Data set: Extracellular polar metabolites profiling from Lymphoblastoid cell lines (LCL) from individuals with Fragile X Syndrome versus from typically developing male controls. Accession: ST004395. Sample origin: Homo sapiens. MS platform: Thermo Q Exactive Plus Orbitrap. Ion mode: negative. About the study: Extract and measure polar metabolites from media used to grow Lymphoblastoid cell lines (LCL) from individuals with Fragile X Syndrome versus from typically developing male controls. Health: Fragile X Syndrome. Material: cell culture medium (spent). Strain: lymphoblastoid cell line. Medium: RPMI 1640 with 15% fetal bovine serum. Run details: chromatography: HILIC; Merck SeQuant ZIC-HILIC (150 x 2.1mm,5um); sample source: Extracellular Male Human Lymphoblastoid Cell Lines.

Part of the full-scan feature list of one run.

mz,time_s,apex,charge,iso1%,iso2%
979.273,139,6.8e4,1,87,-
271.985,139,5.3e4,-,-,-
311.223,139,4.8e4,-,-,-
233.093,139,3.2e5,1,10,-
363.048,139,1.4e5,1,23,-
323.107,139,5.3e4,-,-,-
218.068,141,1.0e5,-,-,-
106.043,141,8.9e4,-,-,-
123.066,141,6.9e4,-,-,-
119.048,141,6.2e4,-,-,-
92.013,141,5.8e4,-,-,-
124.059,141,4.5e4,-,-,-
245.116,141,4.2e4,-,-,-
430.144,142,1.3e5,1,23,-
734.148,142,1.1e5,-,-,-
221.104,142,8.2e4,-,-,-
154.061,142,7.1e4,-,-,-
225.007,142,7.0e4,-,-,-
73.016,142,6.4e4,-,-,-
725.385,142,6.1e4,-,-,-
102.055,142,5.4e4,-,-,-
351.077,142,4.8e4,-,-,-
192.077,142,4.3e4,-,-,-
391.286,142,1.3e5,1,26,-
315.081,142,4.1e4,-,-,-
362.189,144,9.6e4,2,71,-
449.327,144,4.3e4,1,28,-
347.244,144,1.3e5,1,28,-
285.207,144,6.4e4,-,-,-
514.285,145,3.7e5,1,34,-
171.102,145,2.0e5,-,-,-
226.018,145,1.1e5,-,-,-
173.117,145,8.0e4,-,-,-
263.628,145,7.2e4,-,-,-
207.012,145,6.8e4,-,-,-
213.185,145,6.0e4,-,-,-
199.098,145,5.4e4,-,-,-
231.006,145,4.4e4,-,-,-
138.055,146,3.7e5,-,-,-
141.091,146,8.1e4,-,-,-
228.160,146,7.2e4,-,-,-
117.033,148,3.3e5,-,-,-
178.086,148,3.0e5,-,-,-
174.055,148,2.7e5,-,-,-
279.081,148,2.5e5,1,13,-
860.265,148,1.6e5,1,46,-
255.114,148,1.5e5,-,-,-
239.997,148,1.1e5,-,-,-
108.044,148,8.7e4,-,-,-
283.192,148,6.9e4,-,-,-
137.054,148,5.9e4,-,-,-
113.023,148,5.4e4,-,-,-
313.120,148,4.9e4,-,-,-
397.449,148,4.3e4,3,69,-
300.182,148,4.3e4,-,-,-
464.302,148,4.0e5,1,28,5
429.628,148,3.6e5,2,51,-
350.118,148,1.6e5,1,18,-
548.148,148,1.5e5,1,28,-
236.038,148,1.3e5,-,-,-
408.123,148,8.3e4,-,-,-
407.130,148,8.2e4,2,72,-
240.584,148,7.6e4,-,-,-
509.146,148,7.6e4,2,78,-
273.171,148,6.8e4,-,-,-
263.576,148,6.8e4,-,-,-
350.151,148,5.4e4,-,-,-
429.124,148,5.2e4,-,-,-
482.175,148,4.5e4,-,-,-
203.557,149,3.8e5,-,-,-
149.060,149,2.3e5,-,-,-
193.051,149,2.0e5,-,-,-
469.144,149,1.7e5,1,21,-
117.020,149,1.6e5,-,-,-
147.055,149,9.8e4,-,-,-
255.631,149,8.8e4,-,-,-
135.044,149,7.7e4,-,-,-
160.070,149,7.4e4,-,-,-
462.286,149,7.3e4,1,24,-
257.176,149,6.9e4,-,-,-
181.051,149,6.7e4,-,-,-
134.054,149,6.4e4,-,-,-
189.089,149,6.3e4,-,-,-
228.127,149,6.1e4,-,-,-
153.066,149,6.0e4,-,-,-
125.071,149,6.0e4,-,-,-
220.083,149,5.9e4,-,-,-
178.026,149,5.8e4,-,-,-
122.054,149,5.8e4,-,-,-
207.088,149,5.5e4,-,-,-
273.125,149,5.4e4,-,-,-
84.019,149,5.3e4,-,-,-
149.071,149,5.2e4,-,-,-
126.055,149,5.1e4,-,-,-
508.155,149,5.1e4,-,-,-
364.134,149,4.9e4,-,-,-
151.070,149,4.8e4,-,-,-
467.655,149,4.5e4,2,37,-
216.052,149,4.4e4,-,-,-
174.041,149,4.3e4,-,-,-
168.077,149,4.2e4,-,-,-
570.131,149,4.2e4,-,-,-
596.678,149,4.1e4,2,88,-
203.001,151,1.8e5,-,-,-
136.998,151,1.3e5,-,-,-
99.925,151,7.3e4,-,-,-
126.030,151,6.5e4,-,-,-
275.104,151,5.2e4,-,-,-
112.014,151,5.1e4,-,-,-
96.968,151,4.8e4,-,-,-
298.942,151,4.8e4,-,-,-
357.062,152,8.0e4,1,19,-
115.002,152,7.5e4,-,-,-
134.912,152,7.3e4,-,-,-
215.959,152,6.1e4,-,-,-
240.871,152,5.3e4,-,-,-
143.915,152,5.0e4,-,-,-
137.023,152,4.9e4,-,-,-
108.933,152,4.7e4,-,-,-
196.010,154,1.6e5,-,-,-
162.959,154,1.3e5,-,-,-
213.186,154,6.3e4,-,-,-
257.969,154,4.4e4,-,-,-
228.932,155,8.2e4,-,-,-
135.944,155,5.4e4,-,-,-
215.057,155,4.3e4,-,-,-
152.082,155,4.2e4,-,-,-
134.006,157,2.2e5,-,-,-
146.024,157,6.6e4,-,-,-
92.994,157,6.1e4,-,-,-
80.010,157,5.9e4,-,-,-
423.124,157,5.9e4,1,18,-
126.055,157,4.9e4,-,-,-
180.033,158,2.0e5,-,-,-
131.070,158,9.1e4,-,-,-
176.071,158,7.1e4,-,-,-
102.055,158,4.6e4,-,-,-
291.992,160,8.0e4,-,-,-
179.988,160,4.3e4,-,-,-
103.998,160,4.1e4,-,-,-
122.024,161,7.0e4,-,-,-
154.061,161,6.8e4,-,-,-
112.050,161,6.7e4,-,-,-
195.067,161,6.4e4,-,-,-
134.054,161,5.9e4,-,-,-
155.045,161,5.4e4,-,-,-
181.051,161,5.3e4,-,-,-
194.056,161,5.2e4,-,-,-
162.892,161,4.9e4,-,-,-
199.098,161,4.8e4,-,-,-
121.003,161,4.8e4,-,-,-
92.013,161,4.7e4,-,-,-
201.041,161,4.5e4,-,-,-
136.039,161,4.5e4,-,-,-
125.023,162,2.4e5,-,-,-
117.020,162,1.9e5,-,-,-
165.055,162,9.6e4,-,-,-
215.093,162,8.8e4,-,-,-
140.034,162,6.8e4,-,-,-
123.066,162,5.8e4,-,-,-
176.065,162,5.7e4,-,-,-
186.041,162,5.6e4,-,-,-
100.998,162,5.6e4,-,-,-
164.065,162,5.6e4,-,-,-
231.088,162,5.5e4,-,-,-
178.072,162,5.3e4,-,-,-
180.041,162,5.3e4,-,-,-
150.001,162,5.2e4,-,-,-
271.095,162,5.1e4,-,-,-
163.050,162,5.0e4,-,-,-
199.081,162,5.0e4,-,-,-
245.115,162,4.9e4,-,-,-
124.014,162,4.8e4,-,-,-
170.071,162,4.4e4,-,-,-
215.057,162,4.4e4,-,-,-
123.038,162,4.3e4,-,-,-
371.060,164,3.0e5,1,19,4
277.044,164,7.5e4,1,8,-
158.126,165,4.9e4,-,-,-
136.998,167,9.4e4,-,-,-
72.992,167,5.0e4,-,-,-
158.081,168,2.3e5,-,-,-
117.020,168,1.7e5,-,-,-
124.039,168,4.8e4,-,-,-
109.076,168,4.8e4,-,-,-
168.041,168,4.8e4,-,-,-
176.093,168,4.5e4,-,-,-
152.082,168,4.4e4,-,-,-
192.077,168,4.2e4,-,-,-
124.059,168,4.1e4,-,-,-
122.966,170,5.4e4,-,-,-
122.054,170,5.3e4,-,-,-
96.976,170,4.8e4,-,-,-
112.003,170,4.3e4,-,-,-
80.010,171,5.7e4,-,-,-
74.989,171,4.9e4,-,-,-
138.019,173,5.6e4,-,-,-
123.044,174,6.1e4,-,-,-
115.039,176,2.8e5,-,-,-
214.109,176,7.2e4,-,-,-
208.062,177,5.2e4,-,-,-
84.019,178,8.7e4,-,-,-
149.082,178,7.8e4,-,-,-
167.057,178,7.7e4,-,-,-
72.992,178,7.0e4,-,-,-
192.041,178,4.5e4,-,-,-
192.088,178,4.4e4,-,-,-
143.915,178,4.2e4,-,-,-
256.095,178,4.2e4,-,-,-
168.041,178,4.1e4,-,-,-
74.023,180,2.5e5,-,-,-
117.020,180,2.3e5,-,-,-
188.093,180,1.6e5,-,-,-
229.084,180,1.4e5,-,-,-
146.046,180,1.1e5,-,-,-
240.089,180,1.1e5,-,-,-
115.014,180,9.0e4,-,-,-
180.077,180,9.0e4,-,-,-
241.120,180,8.8e4,-,-,-
220.065,180,8.5e4,-,-,-
106.036,180,8.4e4,-,-,-
119.035,180,8.2e4,-,-,-
217.073,180,8.2e4,-,-,-
189.089,180,7.8e4,-,-,-
197.057,180,7.8e4,-,-,-
192.077,180,7.7e4,-,-,-
119.043,180,7.7e4,-,-,-
106.043,180,7.4e4,-,-,-
207.088,180,7.3e4,-,-,-
209.045,180,7.2e4,-,-,-
181.051,180,7.2e4,-,-,-
193.072,180,7.0e4,-,-,-
216.052,180,7.0e4,-,-,-
178.072,180,7.0e4,-,-,-
215.104,180,6.5e4,-,-,-
170.071,180,6.4e4,-,-,-
226.084,180,6.3e4,-,-,-
92.013,180,6.2e4,-,-,-
186.067,180,6.1e4,-,-,-
242.068,180,6.1e4,-,-,-
174.041,180,6.1e4,-,-,-
141.020,180,6.0e4,-,-,-
270.111,180,5.8e4,-,-,-
122.054,180,5.8e4,-,-,-
186.041,180,5.8e4,-,-,-
164.057,180,5.7e4,-,-,-
96.044,180,5.5e4,-,-,-
149.071,180,5.4e4,-,-,-
121.003,180,5.2e4,-,-,-
123.066,180,5.1e4,-,-,-
137.054,180,5.1e4,-,-,-
188.082,180,5.0e4,-,-,-
221.068,180,4.9e4,-,-,-
227.093,180,4.9e4,-,-,-
175.025,180,4.8e4,-,-,-
148.070,180,4.7e4,-,-,-
217.109,180,4.5e4,-,-,-
76.987,180,4.5e4,-,-,-
179.093,180,4.3e4,-,-,-
140.034,180,4.2e4,-,-,-
205.109,180,4.2e4,-,-,-
132.048,183,8.8e4,-,-,-
180.015,184,5.4e4,-,-,-
249.078,184,4.3e4,-,-,-
136.998,186,8.6e4,-,-,-
156.066,186,6.9e4,-,-,-
116.070,186,6.5e4,-,-,-
263.029,186,5.8e4,-,-,-
73.016,186,5.8e4,-,-,-
198.041,186,4.6e4,-,-,-
161.913,187,9.7e4,-,-,-
277.976,187,9.7e4,-,-,-
168.040,187,4.3e4,-,-,-
452.096,189,6.1e4,1,23,-
134.060,190,2.7e5,-,-,-
188.035,190,1.3e5,-,-,-
190.054,190,1.0e5,-,-,-
144.045,190,7.4e4,-,-,-
367.028,190,4.3e4,-,-,-
215.068,192,7.8e4,-,-,-
119.035,192,6.7e4,-,-,-
217.084,192,6.5e4,-,-,-
199.081,192,5.7e4,-,-,-
199.098,192,5.4e4,-,-,-
192.088,192,5.3e4,-,-,-
178.072,192,5.3e4,-,-,-
215.105,192,5.2e4,-,-,-
256.084,192,4.6e4,-,-,-
115.920,192,4.6e4,-,-,-
234.064,192,4.1e4,-,-,-
204.052,192,4.1e4,-,-,-
438.027,192,1.3e5,-,-,-
729.088,193,1.8e5,1,44,-
135.011,193,1.4e5,-,-,-
353.026,193,7.4e4,-,-,-
214.109,193,4.7e4,-,-,-
136.891,194,7.3e4,-,-,-
375.031,195,2.5e5,-,-,-
198.513,196,9.7e4,-,-,-
168.077,196,4.6e4,-,-,-
242.013,196,8.5e4,1,9,-
352.041,197,3.5e5,-,-,-
398.034,197,1.3e5,1,23,-
117.020,197,1.3e5,-,-,-
415.024,197,8.0e4,-,-,-
376.034,197,6.9e4,-,-,-
141.030,197,5.3e4,-,-,-
84.019,197,5.1e4,-,-,-
142.050,197,4.5e4,-,-,-
155.045,197,4.5e4,-,-,-
257.078,199,7.4e4,-,-,-
245.093,199,4.9e4,-,-,-
174.022,202,1.0e5,-,-,-
357.061,202,4.4e4,1,16,-
117.055,203,3.3e5,-,-,-
92.928,203,5.4e4,-,-,-
121.003,203,4.7e4,-,-,-
71.012,203,4.7e4,-,-,-
175.025,203,4.5e4,-,-,-
176.038,205,2.0e5,-,-,-
146.046,205,8.6e4,-,-,-
143.915,205,7.2e4,-,-,-
127.014,205,5.0e4,-,-,-
141.020,205,4.5e4,-,-,-
328.152,206,9.9e4,-,-,-
102.055,206,4.9e4,-,-,-
164.065,206,4.6e4,-,-,-
219.175,208,5.4e4,-,-,-
379.144,208,4.8e4,-,-,-
190.081,208,4.6e4,-,-,-
144.066,209,1.0e5,-,-,-
79.029,209,8.7e4,-,-,-
189.089,209,6.5e4,-,-,-
181.051,209,6.2e4,-,-,-
112.050,209,5.7e4,-,-,-
96.044,209,5.6e4,-,-,-
106.043,209,5.4e4,-,-,-
173.065,209,5.3e4,-,-,-
149.071,209,4.9e4,-,-,-
201.041,209,4.7e4,-,-,-
194.056,209,4.4e4,-,-,-
254.116,209,4.3e4,-,-,-
206.068,209,4.2e4,-,-,-
189.067,210,9.1e4,-,-,-
136.998,210,8.6e4,-,-,-
187.081,210,8.0e4,-,-,-
76.987,210,7.8e4,-,-,-
126.030,210,7.4e4,-,-,-
199.098,210,6.2e4,-,-,-
109.003,210,5.9e4,-,-,-
186.041,210,5.8e4,-,-,-
134.054,210,5.6e4,-,-,-
107.060,210,5.2e4,-,-,-
171.030,210,5.1e4,-,-,-
84.044,210,5.0e4,-,-,-
129.045,210,4.8e4,-,-,-
124.059,210,4.4e4,-,-,-
267.091,212,1.0e5,-,-,-
139.075,213,9.3e4,-,-,-
135.944,213,5.6e4,-,-,-
112.014,213,4.3e4,-,-,-
167.979,215,5.9e4,-,-,-
152.082,215,5.1e4,-,-,-
151.070,215,5.0e4,-,-,-
137.054,215,4.8e4,-,-,-
87.044,216,3.4e5,-,-,-
124.014,216,4.9e4,-,-,-
145.059,216,4.5e4,-,-,-
146.046,218,8.1e4,-,-,-
153.066,218,5.3e4,-,-,-
155.045,218,5.2e4,-,-,-
138.019,218,5.2e4,-,-,-
175.025,218,4.7e4,-,-,-
217.109,218,4.5e4,-,-,-
117.020,219,2.4e5,-,-,-
98.035,219,1.3e5,-,-,-
94.040,219,1.3e5,-,-,-
115.014,219,1.0e5,-,-,-
93.044,219,9.5e4,-,-,-
84.019,219,8.9e4,-,-,-
190.061,219,8.3e4,-,-,-
174.041,219,7.9e4,-,-,-
170.071,219,7.8e4,-,-,-
164.057,219,7.3e4,-,-,-
134.054,219,7.0e4,-,-,-
217.084,219,6.6e4,-,-,-
164.065,219,6.4e4,-,-,-
168.040,219,6.1e4,-,-,-
122.054,219,6.1e4,-,-,-
195.067,219,5.6e4,-,-,-
178.046,219,5.5e4,-,-,-
119.048,219,5.3e4,-,-,-
139.061,219,5.2e4,-,-,-
72.992,219,5.2e4,-,-,-
149.071,219,4.9e4,-,-,-
208.062,219,4.9e4,-,-,-
148.070,219,4.9e4,-,-,-
112.003,219,4.5e4,-,-,-
162.055,219,4.5e4,-,-,-
163.070,219,4.4e4,-,-,-
